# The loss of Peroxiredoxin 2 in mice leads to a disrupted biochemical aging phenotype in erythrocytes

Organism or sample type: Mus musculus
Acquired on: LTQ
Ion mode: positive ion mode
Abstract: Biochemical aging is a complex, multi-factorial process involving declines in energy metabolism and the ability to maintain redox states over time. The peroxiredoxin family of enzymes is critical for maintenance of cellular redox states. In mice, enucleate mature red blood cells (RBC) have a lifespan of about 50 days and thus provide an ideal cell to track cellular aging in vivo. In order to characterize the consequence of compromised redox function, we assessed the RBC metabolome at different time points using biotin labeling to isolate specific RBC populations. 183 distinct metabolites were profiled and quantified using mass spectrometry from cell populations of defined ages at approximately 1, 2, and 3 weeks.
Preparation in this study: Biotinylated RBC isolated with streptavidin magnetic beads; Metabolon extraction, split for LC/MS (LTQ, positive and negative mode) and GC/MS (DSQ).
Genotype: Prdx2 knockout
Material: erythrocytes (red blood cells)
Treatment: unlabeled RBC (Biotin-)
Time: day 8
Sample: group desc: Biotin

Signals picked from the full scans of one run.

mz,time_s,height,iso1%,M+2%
776.2,311,7.0e4,-,-
477.4,311,5.5e4,-,-
465.9,311,4.6e4,-,-
488.4,311,2.3e4,-,-
675.1,311,2.0e4,-,-
562.3,311,1.9e4,-,-
462.2,311,1.7e4,-,-
162.1,311,1.5e4,-,-
644.9,312,6.4e4,-,-
768.4,312,5.9e4,-,-
489.3,312,4.8e4,-,-
716.5,312,4.4e4,29,-
702.1,312,3.9e4,-,-
104.2,312,3.8e4,-,-
413.6,312,3.3e4,-,-
193.2,312,2.6e4,-,-
741.7,312,2.0e4,-,-
641.7,312,2.0e4,-,-
685.9,312,1.7e4,-,-
758.5,312,6.9e4,-,-
339.2,312,6.7e4,-,-
410.0,312,5.8e4,-,-
456.1,312,5.2e4,-,-
437.4,312,4.5e4,-,-
453.3,312,4.3e4,-,-
520.3,312,4.0e4,-,-
837.8,312,3.8e4,-,-
463.5,312,3.7e4,-,-
721.3,312,3.7e4,-,-
658.2,312,3.6e4,-,-
750.5,312,3.2e4,-,-
561.5,312,3.1e4,-,-
577.7,312,3.0e4,-,-
535.2,312,2.8e4,-,-
266.3,312,2.8e4,-,-
467.2,312,2.7e4,-,-
563.0,312,2.6e4,-,-
737.2,312,2.2e4,-,-
493.3,312,1.6e4,-,-
515.2,312,1.3e4,-,-
